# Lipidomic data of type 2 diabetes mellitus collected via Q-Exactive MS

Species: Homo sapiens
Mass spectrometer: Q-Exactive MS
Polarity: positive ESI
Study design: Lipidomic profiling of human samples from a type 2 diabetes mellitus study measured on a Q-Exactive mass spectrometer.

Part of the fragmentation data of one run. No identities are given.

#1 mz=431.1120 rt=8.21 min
strong (>30%): 116.9682 195.0362 237.0827
medium (5-30%): 134.9786
weak (<5%): 57.0707 71.0863 90.9772 92.0199 375.2095

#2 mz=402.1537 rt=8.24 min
strong (>30%): 374.1476
medium (5-30%): 70.0533 83.0608 92.0234 173.0211 200.0673 216.0630 241.0952 375.1502 402.1529
weak (<5%): 84.0687 105.0703 108.0812 198.0521 212.0680 257.0909 262.0830 267.0737

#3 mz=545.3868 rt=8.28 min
strong (>30%): 59.0612
medium (5-30%): 60.0816 100.1126 319.1461 375.2083 431.2703 487.3339
weak (<5%): 92.0215 195.0363

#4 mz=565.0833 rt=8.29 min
strong (>30%): 116.9682 195.0361 371.0541
medium (5-30%): 89.0602 268.9501 310.9966 329.0070 372.0572
weak (<5%): 118.9837 133.0857 159.0151 184.8550

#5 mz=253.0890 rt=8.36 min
strong (>30%): 59.0612 108.9268 116.9682 195.0360
medium (5-30%): 126.9372 132.9632 168.9839
weak (<5%): 193.0024

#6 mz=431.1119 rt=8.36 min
strong (>30%): 116.9681 195.0360 237.0828
medium (5-30%): 92.0219 134.9783

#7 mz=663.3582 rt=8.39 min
strong (>30%): 217.0178 469.3290
medium (5-30%): 59.0611 92.0222 327.0772 383.1396 439.2031 470.3313 495.2643 607.3845
weak (<5%): 143.1324 195.0367 372.2297 549.1722 551.3270

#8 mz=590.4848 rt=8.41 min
strong (>30%): 116.9682 195.0361 237.0828 354.4090
medium (5-30%): 92.0227 134.9787 152.9890
weak (<5%): 95.0860 238.0865

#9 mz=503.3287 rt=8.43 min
strong (>30%): 251.0466 307.1085 363.1696 391.2032 447.2665 503.3266
medium (5-30%): 57.0707 92.0215 251.0716 335.1385 392.2029
weak (<5%): 60.0816 196.9571 219.0594 251.2011 279.0755 413.8876 459.9488

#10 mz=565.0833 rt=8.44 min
strong (>30%): 116.9682 195.0361 371.0541
medium (5-30%): 89.0603 268.9499 310.9956 329.0066
weak (<5%): 118.9837 133.0863 353.0450 354.4101 372.0590

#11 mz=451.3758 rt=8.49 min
strong (>30%): 60.0816 451.3756
medium (5-30%): 149.0233
weak (<5%): 59.0613 61.0849 71.0862 89.0601

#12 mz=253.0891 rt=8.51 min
strong (>30%): 59.0612 108.9268 116.9681 195.0360
medium (5-30%): 126.9369 132.9628 150.9554 168.9838 193.0023

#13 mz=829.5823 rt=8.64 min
strong (>30%): 219.1736 829.5844
medium (5-30%): 92.0193 184.0732 344.7397
weak (<5%): 129.8951 249.1971 307.0413

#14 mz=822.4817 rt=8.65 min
strong (>30%): 822.4796
medium (5-30%): 184.0733
weak (<5%): 60.0817 86.0971 125.0001 508.1050

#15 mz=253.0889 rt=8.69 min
strong (>30%): 59.0612 108.9269 116.9682 195.0360
medium (5-30%): 92.0194 126.9368 132.9633 150.9560 168.9839

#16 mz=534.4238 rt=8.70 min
strong (>30%): 116.9681 195.0360
medium (5-30%): 59.0611 60.0815 81.0704 340.3932
weak (<5%): 67.0549 88.0761 95.0859 109.1015

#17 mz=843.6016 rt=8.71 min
strong (>30%): 59.0612 60.0816
medium (5-30%): 60.0563 184.0732 219.1742
weak (<5%): 86.0969 843.5948

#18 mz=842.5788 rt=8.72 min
strong (>30%): 59.0612
medium (5-30%): 60.0816 184.0732
weak (<5%): 86.0969

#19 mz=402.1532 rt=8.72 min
strong (>30%): 374.1471
medium (5-30%): 70.0532 83.0608 173.0209 212.0681 241.0940 267.0739 375.1502 402.1534
weak (<5%): 69.0454 92.0213 105.0701 108.0812 188.0689 216.0627 229.0951 257.0892 262.0836

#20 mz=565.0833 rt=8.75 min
strong (>30%): 116.9681 195.0360 371.0540
medium (5-30%): 89.0602 268.9500 310.9966 329.0065
weak (<5%): 118.9837 133.0860 159.0142 184.8563 372.0581

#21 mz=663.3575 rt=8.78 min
strong (>30%): 217.0178 469.3279
medium (5-30%): 92.0186 327.0776 383.1397 439.2014 495.2663 607.3871
weak (<5%): 59.0611 92.0242 470.3306 551.3281

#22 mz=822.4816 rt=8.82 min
strong (>30%): 184.0733 822.4706
medium (5-30%): 86.0970 124.9999 146.9822 639.4932 804.5522
weak (<5%): 60.0813

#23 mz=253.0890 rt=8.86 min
strong (>30%): 59.0612 116.9682 195.0360
medium (5-30%): 108.9268 168.9837
weak (<5%): 132.9630

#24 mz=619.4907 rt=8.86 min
strong (>30%): 339.2502 619.4967
medium (5-30%): 337.2347
weak (<5%): 59.0612 340.2533

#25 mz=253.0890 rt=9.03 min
strong (>30%): 59.0612 108.9268 116.9682 168.9839 195.0360
medium (5-30%): 92.0205 126.9370 132.9629
weak (<5%): 150.9560 211.0309

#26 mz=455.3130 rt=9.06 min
strong (>30%): 413.2666 414.2693 455.3109
medium (5-30%): 92.0219 189.0164 301.1416
weak (<5%): 53.9332 55.0550 139.0808 280.8004 365.7235 392.0912 415.2753

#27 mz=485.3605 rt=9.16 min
strong (>30%): 485.3591
medium (5-30%): 57.0709 70.9191 92.0186 92.0243 101.0600 294.1694 317.1819
weak (<5%): 112.1026

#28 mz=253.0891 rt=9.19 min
strong (>30%): 59.0612 108.9269 116.9682 195.0360
medium (5-30%): 126.9374 132.9631 168.9841
weak (<5%): 150.9560 193.0023

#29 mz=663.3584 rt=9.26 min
strong (>30%): 217.0179 469.3277
medium (5-30%): 327.0793 439.2022 495.2627
weak (<5%): 92.0203 165.8878 383.1396 470.3308 551.3256 552.3230 607.3885

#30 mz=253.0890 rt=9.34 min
strong (>30%): 59.0612 116.9683 195.0362
medium (5-30%): 108.9269 126.9371 132.9629 168.9839

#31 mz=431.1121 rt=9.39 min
strong (>30%): 116.9682 195.0360 237.0829
medium (5-30%): 92.0196 134.9787 167.0710
weak (<5%): 69.0705 83.0861 85.0652 165.0907

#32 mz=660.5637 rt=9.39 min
strong (>30%): 424.4872
medium (5-30%): 116.9679 184.0729 195.0362 237.0832 425.4904

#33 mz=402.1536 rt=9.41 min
strong (>30%): 374.1475
medium (5-30%): 70.0532 83.0609 212.0677 216.0623 229.0947 241.0942 375.1505 402.1568
weak (<5%): 92.0198 92.0245 105.0701 173.0212 188.0681 200.0685 257.0899 331.1305 374.1953

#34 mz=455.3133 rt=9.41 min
strong (>30%): 413.2664 414.2701 455.3111
medium (5-30%): 92.0231 301.1408
weak (<5%): 71.0861 85.1012 111.0444 130.0648 419.0075

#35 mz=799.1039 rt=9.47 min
strong (>30%): 184.0733 217.0179
medium (5-30%): 86.0971 411.0469

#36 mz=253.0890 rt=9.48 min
strong (>30%): 59.0612 108.9269 116.9682 195.0360
medium (5-30%): 126.9371 132.9632 168.9836
weak (<5%): 150.9561

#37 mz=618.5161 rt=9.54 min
strong (>30%): 424.4874
medium (5-30%): 104.1073 425.4915
weak (<5%): 86.0970 184.0731

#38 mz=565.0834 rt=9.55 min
strong (>30%): 116.9682 195.0361 371.0542
medium (5-30%): 89.0603 268.9499 310.9971 329.0072
weak (<5%): 118.9837 133.0859 159.0147 184.8557 196.0398 372.0580

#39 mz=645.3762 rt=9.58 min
strong (>30%): 645.3727
medium (5-30%): 55.9140 59.0609 116.9678 204.9309 213.2392 393.7552 496.0009 515.1070

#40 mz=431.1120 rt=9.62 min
strong (>30%): 116.9682 195.0359 237.0828
medium (5-30%): 134.9785
weak (<5%): 90.9772 238.0876

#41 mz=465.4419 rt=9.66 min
strong (>30%): 168.1381
medium (5-30%): 58.0660 112.0758 151.1115

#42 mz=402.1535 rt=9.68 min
strong (>30%): 374.1472
medium (5-30%): 70.0531 83.0609 92.0188 212.0681 241.0943 375.1507 402.1517
weak (<5%): 69.0454 92.0242 105.0701 108.0810 173.0203 198.0530 200.0674 216.0627 257.0889 267.0739

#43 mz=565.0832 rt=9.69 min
strong (>30%): 116.9682 195.0360 371.0540
medium (5-30%): 89.0602 268.9492 310.9967 329.0075
weak (<5%): 118.9837 159.0149 184.8559 353.0425 370.4039 372.0575

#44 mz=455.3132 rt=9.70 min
strong (>30%): 413.2653 414.2696 455.3114
medium (5-30%): 146.0927 301.1404
weak (<5%): 85.1019 104.0712 129.0544 189.0157 290.0503 408.4495

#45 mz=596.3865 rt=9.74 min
strong (>30%): 195.0366 327.0786 383.1397 439.2038 495.2649 551.3271
medium (5-30%): 57.0708 59.0612 60.0815 100.1124 116.9684 162.1814 317.0777 318.9830 417.1400 516.5537 552.3312 553.8988

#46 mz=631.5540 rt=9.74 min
strong (>30%): 59.0612 572.4786
medium (5-30%): 57.0707 60.0815 208.1449 209.1283 292.2018 573.4775 631.5563
weak (<5%): 125.0710

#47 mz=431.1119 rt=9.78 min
strong (>30%): 116.9682 195.0362 237.0829
medium (5-30%): 92.0205 134.9786

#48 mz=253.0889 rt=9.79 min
strong (>30%): 59.0612 108.9268 116.9682 195.0361
medium (5-30%): 126.9374 132.9628 168.9838
weak (<5%): 150.9553

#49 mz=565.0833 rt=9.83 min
strong (>30%): 116.9682 195.0361 371.0543
medium (5-30%): 89.0602 268.9497 310.9969 329.0075
weak (<5%): 118.9837 134.9785 159.0147 184.8561 353.0430 370.4056 372.0581

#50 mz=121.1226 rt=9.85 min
strong (>30%): 53.0031 59.0499 60.0453 60.0533 93.0452
medium (5-30%): 55.0400 55.9558 59.0744 65.0394 79.0551

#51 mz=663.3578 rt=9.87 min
strong (>30%): 217.0177 469.3291
medium (5-30%): 92.0228 383.1415 439.2030 495.2649 607.3875
weak (<5%): 100.1127 184.0732 327.0802 470.3311

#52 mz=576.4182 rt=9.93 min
strong (>30%): 251.0465 307.1094 363.1716 419.2351 475.2970 520.3550
medium (5-30%): 57.0708 92.0222 364.1754 476.2985 521.3595

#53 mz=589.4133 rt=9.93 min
strong (>30%): 59.0612
medium (5-30%): 60.0816 363.1717 534.3707 572.4776
weak (<5%): 292.2025 307.1097 475.2980

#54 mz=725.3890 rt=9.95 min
strong (>30%): 116.9682 184.0733 195.0360
weak (<5%): 86.0970

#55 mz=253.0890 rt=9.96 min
strong (>30%): 59.0612 116.9682 195.0361
medium (5-30%): 108.9268 132.9630 168.9837
weak (<5%): 92.0191 126.9370 150.9558

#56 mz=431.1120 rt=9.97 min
strong (>30%): 116.9682 195.0361 237.0826
medium (5-30%): 90.9771 134.9790
weak (<5%): 85.0650

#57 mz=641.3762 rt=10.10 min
strong (>30%): 116.9682 195.0361 599.4277
medium (5-30%): 59.0611 361.2324 600.4320
weak (<5%): 92.0201 104.1074 152.9892

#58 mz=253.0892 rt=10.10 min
strong (>30%): 59.0612 116.9682 195.0361
medium (5-30%): 108.9269
weak (<5%): 168.9840

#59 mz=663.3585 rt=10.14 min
strong (>30%): 217.0179 469.3286
medium (5-30%): 59.0611 184.0737 327.0771 439.2026 470.3326 495.2650
weak (<5%): 383.1401 551.3250

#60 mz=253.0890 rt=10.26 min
strong (>30%): 59.0612 108.9269 116.9683 195.0362
medium (5-30%): 126.9371 132.9630 168.9838
weak (<5%): 92.0241 150.9553 211.0303
